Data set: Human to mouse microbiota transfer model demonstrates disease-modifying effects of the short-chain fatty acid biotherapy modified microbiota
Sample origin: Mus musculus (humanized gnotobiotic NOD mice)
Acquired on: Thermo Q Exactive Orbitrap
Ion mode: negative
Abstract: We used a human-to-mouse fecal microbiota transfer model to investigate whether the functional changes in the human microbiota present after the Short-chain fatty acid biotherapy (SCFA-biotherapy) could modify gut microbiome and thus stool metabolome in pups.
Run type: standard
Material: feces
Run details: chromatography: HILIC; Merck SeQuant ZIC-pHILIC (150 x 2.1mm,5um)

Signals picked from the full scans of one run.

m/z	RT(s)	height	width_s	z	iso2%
236.079	411	1.3e5	15	-	-
417.975	411	1.1e5	14	-	-
92.066	411	4.8e4	5	-	-
377.983	412	1.2e5	134	-	-
265.147	412	7.7e4	11	-	-
628.769	412	7.3e4	59	-	-
205.160	412	7.2e4	29	-	-
332.041	412	5.8e4	11	-	-
522.805	413	1.2e5	139	-	-
187.061	413	6.0e4	20	-	-
89.024	413	7.3e4	114	-	-
125.036	413	7.2e4	10	-	-
333.088	413	5.4e4	7	-	-
110.025	413	3.9e4	52	-	-
117.073	414	1.1e5	10	-	-
718.760	414	5.4e4	57	-	-
334.879	414	3.9e4	40	-	-
101.024	414	3.2e4	14	-	-
286.891	415	4.9e4	56	-	-
930.684	415	4.5e4	7	-	-
128.933	415	3.6e4	9	-	-
221.800	415	3.6e4	47	-	-
269.030	415	3.3e4	9	-	-
285.040	416	1.5e5	21	1	-
117.044	416	1.3e5	9	-	-
652.788	416	4.6e4	6	-	-
261.137	416	4.4e4	20	-	-
195.030	416	4.1e4	10	-	-
419.873	416	3.5e4	34	-	-
163.062	418	1.5e5	5	-	-
132.057	418	1.3e5	7	-	-
243.104	418	1.2e5	5	-	-
156.045	418	1.2e5	14	-	-
107.036	418	1.0e5	4	-	-
123.056	418	7.1e4	5	-	-
124.052	418	6.5e4	8	-	-
175.061	418	5.6e4	7	-	-
202.072	418	4.9e4	8	-	-
189.077	418	4.5e4	12	-	-
532.257	419	3.9e4	8	-	-
